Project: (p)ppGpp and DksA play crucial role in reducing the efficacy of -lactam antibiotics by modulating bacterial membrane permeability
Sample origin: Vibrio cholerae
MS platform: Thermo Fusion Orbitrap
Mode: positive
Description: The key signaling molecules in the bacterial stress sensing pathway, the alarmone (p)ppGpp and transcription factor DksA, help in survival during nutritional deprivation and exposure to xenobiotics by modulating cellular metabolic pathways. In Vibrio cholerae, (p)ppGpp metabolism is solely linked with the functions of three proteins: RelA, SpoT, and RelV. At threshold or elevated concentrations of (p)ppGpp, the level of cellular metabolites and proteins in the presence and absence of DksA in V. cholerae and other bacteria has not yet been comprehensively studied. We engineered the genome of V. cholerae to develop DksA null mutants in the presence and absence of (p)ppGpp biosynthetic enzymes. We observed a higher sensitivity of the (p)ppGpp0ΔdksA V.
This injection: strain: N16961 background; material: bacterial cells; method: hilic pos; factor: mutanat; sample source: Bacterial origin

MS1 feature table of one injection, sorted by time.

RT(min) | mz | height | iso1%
15.19 | 318.891 | 4.8e3 | -
15.22 | 153.091 | 4.9e3 | -
15.22 | 508.679 | 4.7e3 | -
15.22 | 294.291 | 4.5e3 | -
15.25 | 162.076 | 4.6e3 | -
15.31 | 174.160 | 4.5e4 | 12
15.31 | 176.093 | 4.8e3 | -
15.34 | 282.279 | 6.7e3 | -
15.34 | 351.330 | 4.5e3 | -
15.34 | 126.066 | 4.4e3 | -
15.34 | 141.066 | 4.4e3 | -
15.37 | 274.246 | 4.9e3 | -
15.40 | 286.777 | 5.2e3 | -
15.43 | 136.105 | 1.2e4 | -
15.51 | 345.087 | 5.0e3 | -
15.54 | 263.249 | 9.2e3 | -
15.54 | 109.101 | 4.9e3 | -
15.57 | 194.118 | 3.4e4 | -
15.57 | 276.253 | 6.8e3 | -
15.57 | 272.258 | 5.4e3 | -
15.57 | 436.647 | 4.5e3 | -
15.60 | 114.066 | 5.7e3 | -
15.60 | 584.609 | 5.2e3 | -
15.60 | 610.633 | 4.7e3 | -
15.60 | 200.184 | 4.4e3 | -
15.63 | 195.123 | 9.5e3 | -
15.66 | 392.652 | 4.5e3 | -
15.66 | 294.291 | 4.4e3 | -
15.69 | 183.138 | 4.6e3 | -
15.72 | 158.013 | 4.9e4 | -
15.72 | 199.206 | 1.2e4 | -
15.72 | 538.163 | 5.0e3 | -
15.72 | 558.585 | 4.5e3 | -
15.75 | 153.091 | 5.2e3 | -
15.78 | 368.722 | 5.6e3 | -
15.84 | 392.288 | 5.2e3 | -
15.84 | 452.718 | 4.4e3 | -
15.87 | 270.885 | 6.9e3 | -
15.87 | 434.747 | 4.9e3 | -
15.90 | 374.744 | 5.5e3 | -
15.93 | 290.277 | 7.6e3 | -
15.93 | 246.790 | 4.6e3 | -
15.96 | 460.626 | 5.5e3 | -
15.96 | 243.232 | 5.2e3 | -
15.96 | 204.226 | 4.5e3 | -
16.05 | 200.184 | 4.6e3 | -
16.07 | 199.169 | 4.7e4 | -
16.07 | 684.203 | 6.7e3 | 64
16.07 | 572.677 | 5.0e3 | -
16.13 | 278.952 | 1.3e4 | -
16.13 | 113.071 | 5.5e3 | -
16.13 | 123.085 | 5.1e3 | -
16.16 | 201.026 | 7.2e3 | -
16.16 | 252.919 | 5.0e3 | -
16.19 | 315.212 | 5.4e3 | -
16.22 | 89.060 | 9.9e3 | -
16.22 | 173.117 | 5.8e3 | -
16.22 | 115.088 | 5.0e3 | -
16.22 | 95.060 | 4.5e3 | -
16.25 | 195.122 | 9.2e3 | -
16.25 | 362.714 | 5.9e3 | -
16.25 | 211.169 | 5.0e3 | -
16.28 | 241.216 | 8.6e3 | -
16.28 | 406.744 | 4.6e3 | -
16.31 | 174.113 | 5.9e3 | -
16.31 | 134.063 | 4.8e3 | -
16.37 | 239.149 | 4.5e3 | -
16.37 | 225.185 | 4.5e3 | -
16.37 | 142.086 | 4.4e3 | -
16.40 | 266.839 | 4.9e3 | -
16.40 | 227.175 | 4.8e3 | -
16.46 | 374.686 | 5.3e3 | -
16.46 | 272.222 | 4.5e3 | -
16.49 | 264.253 | 1.6e4 | -
16.49 | 262.978 | 4.9e3 | -
16.49 | 157.086 | 4.6e3 | -
16.52 | 204.226 | 5.4e3 | -
16.52 | 320.840 | 4.4e3 | -
16.55 | 141.005 | 6.6e3 | -
16.55 | 102.055 | 5.2e3 | -
16.55 | 127.112 | 4.5e3 | -
16.58 | 109.076 | 1.4e4 | -
16.58 | 134.081 | 6.1e3 | -
16.58 | 152.888 | 5.7e3 | -
16.61 | 195.123 | 8.5e3 | -
16.61 | 328.736 | 4.7e3 | -
16.64 | 269.211 | 9.3e3 | -
16.64 | 450.721 | 4.8e3 | -
16.70 | 270.829 | 6.9e3 | -
16.70 | 236.113 | 4.9e3 | -
16.70 | 129.102 | 4.9e3 | -
16.70 | 280.276 | 4.7e3 | -
16.70 | 372.830 | 4.4e3 | -
16.72 | 74.097 | 3.3e4 | -
16.72 | 113.071 | 5.9e3 | -
16.72 | 282.279 | 5.6e3 | -
16.72 | 376.788 | 5.0e3 | -
16.72 | 162.076 | 4.8e3 | -
16.75 | 101.060 | 1.5e4 | -
16.75 | 352.762 | 6.9e3 | -
16.75 | 274.827 | 5.8e3 | -
16.75 | 350.896 | 5.0e3 | -
16.75 | 572.677 | 5.0e3 | -
16.75 | 450.616 | 4.5e3 | -
16.78 | 113.060 | 4.7e3 | -
16.84 | 195.123 | 7.2e3 | -
16.84 | 235.190 | 5.5e3 | -
16.84 | 584.609 | 4.7e3 | -
16.87 | 71.086 | 1.5e4 | -
16.87 | 152.128 | 1.0e4 | -
16.90 | 183.061 | 9.7e3 | -
16.93 | 466.149 | 7.9e3 | -
16.93 | 253.180 | 6.0e3 | -
16.93 | 562.628 | 4.9e3 | -
16.96 | 247.227 | 2.2e4 | -
16.96 | 195.123 | 9.8e3 | -
16.96 | 164.136 | 7.9e3 | -
16.96 | 180.978 | 6.4e3 | -
16.96 | 310.820 | 6.1e3 | -
16.96 | 544.512 | 4.5e3 | -
16.99 | 79.021 | 2.8e4 | -
16.99 | 98.975 | 1.4e4 | -
16.99 | 171.102 | 5.7e3 | -
17.02 | 124.024 | 5.6e3 | -
17.05 | 197.154 | 8.7e3 | -
17.05 | 155.107 | 7.8e3 | -
17.05 | 137.107 | 4.7e3 | -
17.05 | 221.138 | 4.4e3 | -
17.11 | 169.122 | 7.8e3 | -
17.14 | 205.086 | 2.2e4 | -
17.14 | 283.263 | 6.1e3 | -
17.14 | 229.143 | 4.6e3 | -
17.17 | 97.101 | 4.8e3 | -
17.20 | 144.066 | 4.7e3 | -
17.29 | 259.213 | 1.2e4 | -
17.29 | 429.089 | 9.3e3 | -
17.29 | 468.582 | 5.2e3 | -
17.29 | 221.138 | 5.2e3 | -
17.29 | 120.966 | 4.9e3 | -
17.32 | 358.980 | 5.1e3 | -
17.32 | 538.163 | 5.0e3 | -
17.32 | 360.717 | 4.4e3 | -
17.35 | 79.021 | 3.2e4 | -
17.35 | 223.169 | 5.1e3 | -
17.37 | 142.035 | 1.3e4 | -
17.37 | 175.133 | 9.6e3 | -
17.40 | 195.123 | 8.9e3 | -
17.40 | 225.185 | 4.9e3 | -
17.43 | 81.070 | 9.5e3 | -
17.43 | 467.140 | 5.9e3 | -
17.43 | 294.291 | 4.8e3 | -
17.49 | 160.046 | 5.8e3 | -
17.49 | 236.113 | 4.8e3 | -
17.52 | 123.092 | 7.0e3 | -
17.52 | 175.133 | 6.9e3 | -
17.52 | 104.079 | 4.9e3 | -
17.52 | 252.919 | 4.5e3 | -
17.55 | 125.096 | 8.8e3 | -
17.55 | 185.154 | 8.3e3 | -
17.55 | 138.055 | 4.5e3 | -
17.55 | 114.055 | 4.4e3 | -
17.58 | 469.277 | 7.8e3 | -
17.58 | 246.790 | 4.5e3 | -
17.58 | 143.082 | 4.4e3 | -
17.61 | 297.169 | 1.8e4 | -
17.61 | 176.023 | 1.1e4 | -
17.61 | 95.061 | 4.7e3 | -
17.61 | 310.201 | 4.6e3 | -
17.61 | 72.081 | 4.5e3 | -
17.64 | 466.140 | 2.3e4 | -
17.64 | 200.173 | 9.6e3 | -
17.64 | 284.780 | 4.5e3 | -
17.67 | 207.174 | 7.8e3 | -
17.67 | 248.230 | 4.8e3 | -
17.67 | 199.133 | 4.6e3 | -
17.67 | 185.092 | 4.5e3 | -
17.70 | 288.225 | 1.3e4 | -
17.73 | 137.133 | 3.0e4 | -
17.73 | 109.101 | 5.5e3 | -
17.73 | 376.929 | 4.6e3 | -
17.73 | 177.055 | 4.4e3 | -
17.76 | 177.007 | 1.5e4 | -
17.76 | 143.107 | 1.2e4 | -
17.76 | 127.112 | 5.3e3 | -
17.76 | 183.138 | 5.1e3 | -
17.76 | 115.088 | 5.0e3 | -
17.76 | 170.129 | 4.6e3 | -
17.76 | 468.582 | 4.6e3 | -
17.76 | 176.092 | 4.6e3 | -
17.82 | 447.117 | 2.3e4 | -
17.82 | 351.330 | 4.5e3 | -
17.85 | 184.045 | 2.2e4 | -
17.85 | 195.123 | 8.5e3 | -
17.85 | 298.221 | 5.2e3 | -
17.85 | 296.928 | 4.4e3 | -
17.88 | 283.263 | 5.9e3 | -
17.88 | 123.117 | 4.4e3 | -
17.91 | 234.134 | 9.1e3 | -
17.91 | 118.069 | 6.6e3 | -
17.91 | 170.154 | 4.5e3 | -
